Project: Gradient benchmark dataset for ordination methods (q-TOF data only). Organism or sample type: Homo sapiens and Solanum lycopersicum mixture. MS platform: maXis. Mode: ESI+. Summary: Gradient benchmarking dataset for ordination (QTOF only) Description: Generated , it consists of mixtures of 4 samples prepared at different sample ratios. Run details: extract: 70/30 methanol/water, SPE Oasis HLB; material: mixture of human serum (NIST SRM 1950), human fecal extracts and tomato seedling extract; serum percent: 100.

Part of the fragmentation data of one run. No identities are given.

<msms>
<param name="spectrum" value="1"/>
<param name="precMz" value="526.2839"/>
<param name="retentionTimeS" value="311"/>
<moz>91.053 93.066 95.082 98.983 105.068 107.085 109.098 117.071 119.084 121.098 129.069 131.083 133.100 141.067 143.086 145.100 155.012 155.086 157.100 159.118 161.130 169.102 171.114 183.112 185.126 199.149 213.165 293.226 354.278 355.282 361.273 385.274 386.275 463.220 481.231 482.235</moz>
<h>11 10 14 10 27 15 9 8 33 7 9 16 11 7 9 18 11 8 14 8 6 9 7 6 12 9 9 6 38 8 6 100 27 11 27 12</h>
</msms>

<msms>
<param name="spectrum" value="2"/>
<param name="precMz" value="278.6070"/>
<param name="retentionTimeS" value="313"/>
<moz>86.096 104.105 105.109 112.988 118.918 124.998 130.999 136.932 149.010 154.939 162.945 167.024 172.950 180.956 184.072 190.962 192.956 198.967 210.970 216.978 228.977 258.036</moz>
<h>5 31 5 20 5 24 12 10 11 8 9 6 11 10 100 33 5 21 6 36 20 5</h>
</msms>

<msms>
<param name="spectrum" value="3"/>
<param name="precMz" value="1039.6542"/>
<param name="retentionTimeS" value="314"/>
<moz>104.106 184.072 502.329 520.339 521.342 522.345</moz>
<h>9 21 5 100 25 4</h>
</msms>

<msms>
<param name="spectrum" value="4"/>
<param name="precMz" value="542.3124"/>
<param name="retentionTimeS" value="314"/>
<moz>104.106 146.981 184.073 337.273 483.248 484.251</moz>
<h>33 19 27 15 100 25</h>
</msms>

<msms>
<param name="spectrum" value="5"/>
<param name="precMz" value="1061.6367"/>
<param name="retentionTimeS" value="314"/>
<moz>104.106 184.073 483.248 484.250 520.340 521.344 534.356 542.321 543.324 544.339</moz>
<h>33 8 38 10 23 4 4 100 27 18</h>
</msms>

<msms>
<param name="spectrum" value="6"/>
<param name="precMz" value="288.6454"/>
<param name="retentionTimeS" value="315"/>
<moz>86.094 102.089 104.106 107.086 124.999 131.001 140.983 142.995 164.995 170.917 178.976 181.023 184.071 188.924 196.927 206.931 214.939 215.940 226.939 229.992 231.926 231.955 232.949 233.924 237.967 237.992 240.099 240.954 252.958 256.002 256.097 257.006 258.000 270.966 272.991 274.012</moz>
<h>11 10 21 6 29 8 10 7 5 7 8 15 100 20 16 12 79 7 5 8 10 5 12 13 8 11 13 6 11 74 5 9 7 14 23 26</h>
</msms>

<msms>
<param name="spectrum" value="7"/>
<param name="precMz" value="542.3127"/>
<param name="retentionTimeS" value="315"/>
<moz>104.106 124.998 146.981 184.072 337.274 483.247 484.252</moz>
<h>23 5 6 100 4 28 7</h>
</msms>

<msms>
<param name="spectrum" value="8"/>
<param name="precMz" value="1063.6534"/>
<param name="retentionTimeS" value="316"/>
<moz>104.106 184.073 483.247 502.328 520.339 521.343 522.344 526.328 542.321 543.324 544.339 545.342 546.345</moz>
<h>27 48 13 5 100 26 4 5 28 9 93 26 5</h>
</msms>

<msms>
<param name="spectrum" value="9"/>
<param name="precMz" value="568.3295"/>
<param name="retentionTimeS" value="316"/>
<moz>104.105 124.998 184.073 185.076 507.247 508.250</moz>
<h>20 6 100 6 16 6</h>
</msms>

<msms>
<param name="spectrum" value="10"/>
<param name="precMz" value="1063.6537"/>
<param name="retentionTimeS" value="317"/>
<moz>104.106 184.073 483.246 502.328 520.339 521.342 522.344 526.330 542.320 543.325 544.339 545.343</moz>
<h>28 54 8 7 100 24 4 4 17 6 95 26</h>
</msms>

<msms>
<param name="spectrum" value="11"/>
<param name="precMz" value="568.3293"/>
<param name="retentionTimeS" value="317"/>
<moz>104.106 124.998 146.981 184.073 185.076 507.247 508.251</moz>
<h>29 4 8 100 5 36 13</h>
</msms>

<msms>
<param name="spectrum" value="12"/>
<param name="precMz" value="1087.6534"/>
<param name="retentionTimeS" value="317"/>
<moz>104.106 184.072 483.247 484.249 507.247 520.339 526.329 542.320 543.326 544.339 545.342 546.345 566.321 567.327 568.334 1087.668</moz>
<h>29 39 12 5 14 9 6 25 9 100 31 5 23 7 6 7</h>
</msms>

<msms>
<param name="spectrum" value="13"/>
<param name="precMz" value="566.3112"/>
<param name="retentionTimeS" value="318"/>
<moz>104.105 124.999 146.981 184.072 507.247 508.249</moz>
<h>49 5 19 100 66 19</h>
</msms>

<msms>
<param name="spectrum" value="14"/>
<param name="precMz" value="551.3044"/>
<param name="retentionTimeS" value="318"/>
<moz>86.096 104.106 105.070 105.113 109.100 124.996 137.133 163.017 181.027 184.072 185.072 210.962 216.976 240.097 254.997 258.038 296.945 322.959 337.207 337.284 338.203 343.197 361.204 361.272 364.012 455.176 473.195 474.201 479.182 480.192 497.205 502.237 502.330 503.332 507.256 526.330</moz>
<h>17 100 6 10 10 6 6 8 14 99 9 8 21 21 20 7 8 8 14 14 15 31 14 17 8 6 15 6 12 8 13 6 16 12 12 17</h>
</msms>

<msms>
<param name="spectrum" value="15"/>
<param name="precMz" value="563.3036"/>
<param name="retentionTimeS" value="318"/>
<moz>86.091 104.105 105.112 146.982 184.072 228.978 240.102 254.997 343.190 344.192 463.211 479.182 497.190 507.247 508.248 526.325 527.323</moz>
<h>4 60 4 35 35 5 5 4 5 4 4 5 5 100 14 16 8</h>
</msms>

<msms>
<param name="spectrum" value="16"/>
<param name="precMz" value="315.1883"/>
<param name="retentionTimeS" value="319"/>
<moz>143.086 145.059 145.102 147.079 167.084 171.080 173.094 173.131 181.101 187.112 188.110 199.109 209.134 213.122 225.038 227.152 315.189</moz>
<h>5 8 4 7 9 15 4 5 5 100 7 15 9 7 5 5 4</h>
</msms>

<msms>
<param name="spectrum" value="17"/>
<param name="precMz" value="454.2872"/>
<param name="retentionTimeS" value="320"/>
<moz>109.100 136.120 239.236 257.254 258.253 282.280 313.273 314.275</moz>
<h>6 4 7 9 5 16 100 13</h>
</msms>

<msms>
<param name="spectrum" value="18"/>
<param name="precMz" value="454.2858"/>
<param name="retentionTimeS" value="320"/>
<moz>103.075 109.101 181.082 239.209 257.244 282.280 313.217 313.273 314.274</moz>
<h>7 6 5 5 22 10 6 100 32</h>
</msms>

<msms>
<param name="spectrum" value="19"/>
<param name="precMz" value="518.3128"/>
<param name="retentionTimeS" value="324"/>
<moz>104.106 124.999 146.981 184.073 185.077 240.100 313.273 314.277 459.248 460.251 518.319</moz>
<h>17 6 38 100 5 6 52 11 26 6 6</h>
</msms>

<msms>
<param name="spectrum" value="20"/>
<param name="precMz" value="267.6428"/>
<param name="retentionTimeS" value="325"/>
<moz>86.095 98.981 102.926 104.105 112.988 118.919 125.000 136.930 154.941 158.933 162.946 166.061 171.002 172.953 180.956 181.026 184.073 185.076 190.963 195.971 198.969 210.967 214.963 215.103 216.977 221.988 233.106 240.036 240.100 241.105 247.114 258.047</moz>
<h>17 14 9 25 7 7 51 27 17 6 16 9 5 34 11 19 100 10 92 6 24 5 8 6 84 6 10 7 23 7 8 6</h>
</msms>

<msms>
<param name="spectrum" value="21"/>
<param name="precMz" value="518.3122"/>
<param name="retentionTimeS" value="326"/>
<moz>104.106 124.998 146.981 184.072 185.075 240.100 313.273 314.278 459.248 460.253</moz>
<h>15 5 52 100 4 6 66 11 29 7</h>
</msms>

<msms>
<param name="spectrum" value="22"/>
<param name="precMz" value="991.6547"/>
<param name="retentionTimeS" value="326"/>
<moz>184.073 185.076 496.339 497.343 991.669</moz>
<h>100 5 42 11 6</h>
</msms>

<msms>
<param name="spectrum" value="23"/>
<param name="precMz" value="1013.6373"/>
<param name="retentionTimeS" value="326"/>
<moz>146.980 184.073 313.272 459.248 460.252 496.341 518.321 519.325 520.336 1013.652</moz>
<h>9 17 4 36 7 7 100 24 9 8</h>
</msms>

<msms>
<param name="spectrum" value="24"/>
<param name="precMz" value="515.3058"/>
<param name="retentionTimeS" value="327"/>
<moz>86.094 104.107 109.100 124.999 146.981 164.991 181.024 184.073 216.978 240.099 257.245 313.272 322.958 334.965 364.019 459.248</moz>
<h>5 21 5 5 74 4 5 12 8 25 12 100 8 5 5 39</h>
</msms>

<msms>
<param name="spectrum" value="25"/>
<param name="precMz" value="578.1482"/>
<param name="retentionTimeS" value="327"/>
<moz>86.093 104.105 111.119 146.979 180.959 181.027 184.073 198.968 212.054 216.979 224.106 228.973 240.043 240.099 241.100 246.988 257.242 284.020 286.040 295.192 313.207 313.279 321.097 331.216 332.195 437.200 449.199 459.250 460.251 478.259 518.318 519.332</moz>
<h>8 8 5 23 6 20 100 6 7 22 7 14 6 67 11 8 7 7 6 17 39 12 6 83 11 8 12 33 10 13 20 6</h>
</msms>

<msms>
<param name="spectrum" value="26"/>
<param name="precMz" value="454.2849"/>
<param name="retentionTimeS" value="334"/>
<moz>155.009 282.278 283.278 313.273 314.276</moz>
<h>4 23 6 100 28</h>
</msms>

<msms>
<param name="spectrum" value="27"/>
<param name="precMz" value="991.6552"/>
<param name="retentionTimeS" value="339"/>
<moz>104.106 184.073 478.329 496.339 497.343 498.345</moz>
<h>10 24 6 100 28 4</h>
</msms>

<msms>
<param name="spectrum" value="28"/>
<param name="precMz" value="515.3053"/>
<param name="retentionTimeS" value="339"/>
<moz>104.105 146.981 184.072 216.979 313.273 459.248 460.251 478.328</moz>
<h>45 15 7 6 30 100 6 13</h>
</msms>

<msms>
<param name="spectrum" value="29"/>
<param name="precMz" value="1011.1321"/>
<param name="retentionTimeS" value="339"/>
<moz>104.106 459.248 460.250 510.355 515.314 518.321 519.325 762.980</moz>
<h>47 35 5 7 7 100 19 5</h>
</msms>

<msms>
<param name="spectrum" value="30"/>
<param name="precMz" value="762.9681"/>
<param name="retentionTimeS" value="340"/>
<moz>86.096 104.105 105.109 184.073 240.097 313.274 459.247 478.329 479.331 496.341 515.312 518.321</moz>
<h>4 100 5 15 5 9 23 16 6 9 8 17</h>
</msms>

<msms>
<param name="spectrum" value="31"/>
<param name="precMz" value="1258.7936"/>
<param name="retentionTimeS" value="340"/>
<moz>104.105 105.109 459.247 478.326 496.338 510.356 511.357 515.314 515.814 518.321 519.325 762.981 763.482 763.985 926.518 1010.645 1011.151 1011.655 1012.157 1012.656 1013.652 1014.659</moz>
<h>100 6 16 5 11 22 7 15 8 77 19 19 14 7 7 45 41 23 9 5 29 11</h>
</msms>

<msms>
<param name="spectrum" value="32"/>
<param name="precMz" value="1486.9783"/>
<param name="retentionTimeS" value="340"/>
<moz>104.106 184.073 496.338 497.342 498.346 991.673 992.674 993.682</moz>
<h>6 7 100 25 4 37 17 5</h>
</msms>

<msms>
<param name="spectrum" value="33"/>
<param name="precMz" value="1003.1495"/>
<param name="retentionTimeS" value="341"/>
<moz>104.105 184.073 459.248 460.252 478.326 496.338 497.342 498.346 510.356 518.321 519.324 991.672</moz>
<h>39 29 28 5 9 100 24 7 6 65 21 8</h>
</msms>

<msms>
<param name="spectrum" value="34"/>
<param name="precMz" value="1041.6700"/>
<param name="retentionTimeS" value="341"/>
<moz>104.105 184.073 459.248 478.328 496.339 497.343 498.346 518.323 519.327 528.342 546.355 547.359</moz>
<h>33 54 8 8 100 26 5 18 6 5 96 28</h>
</msms>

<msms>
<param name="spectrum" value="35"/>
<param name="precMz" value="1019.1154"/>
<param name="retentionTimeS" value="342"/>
<moz>104.106 105.108 184.073 459.250 460.254 461.255 478.329 496.338 497.341 498.346 518.320 519.325 520.328 550.263 653.359 673.251</moz>
<h>47 6 40 13 9 7 10 100 25 5 24 28 16 6 4 4</h>
</msms>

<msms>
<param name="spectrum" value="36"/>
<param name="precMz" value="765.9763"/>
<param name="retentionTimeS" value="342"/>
<moz>104.106 105.108 146.981 184.072 313.275 314.273 459.247 460.253 478.261 478.332 479.331 496.337 518.322 519.323</moz>
<h>100 6 6 19 11 4 70 16 5 15 5 14 45 17</h>
</msms>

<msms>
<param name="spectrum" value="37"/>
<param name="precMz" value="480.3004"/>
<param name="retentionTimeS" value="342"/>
<moz>95.079 109.099 121.102 135.113 149.132 163.023 184.068 247.234 265.249 308.295 339.245 339.289 340.294 341.292</moz>
<h>5 6 10 12 9 5 4 5 6 21 9 100 41 5</h>
</msms>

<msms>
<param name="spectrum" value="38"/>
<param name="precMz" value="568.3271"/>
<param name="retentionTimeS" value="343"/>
<moz>86.095 104.105 124.997 146.980 184.073 185.076 363.293 465.233 509.198 509.264 510.266</moz>
<h>4 36 4 23 67 5 10 6 5 100 32</h>
</msms>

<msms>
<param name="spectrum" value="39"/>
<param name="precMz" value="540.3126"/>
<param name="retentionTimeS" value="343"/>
<moz>86.063 86.092 95.085 104.106 105.111 111.047 124.998 146.985 162.947 163.010 184.072 185.078 216.977 228.978 237.113 240.100 241.099 264.058 313.268 334.957 339.285 345.211 363.293 364.228 419.251 437.198 449.194 459.250 467.206 478.263 478.329 481.201 499.214 509.261 528.354 529.345</moz>
<h>4 9 4 100 8 4 6 11 4 4 68 5 16 4 5 8 5 9 8 13 4 26 7 5 5 7 7 8 4 8 21 4 13 5 7 7</h>
</msms>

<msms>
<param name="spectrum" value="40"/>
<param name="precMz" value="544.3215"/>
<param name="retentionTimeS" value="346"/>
<moz>104.105 146.981 184.073 185.076 339.290 340.294 485.266</moz>
<h>18 10 100 5 11 4 5</h>
</msms>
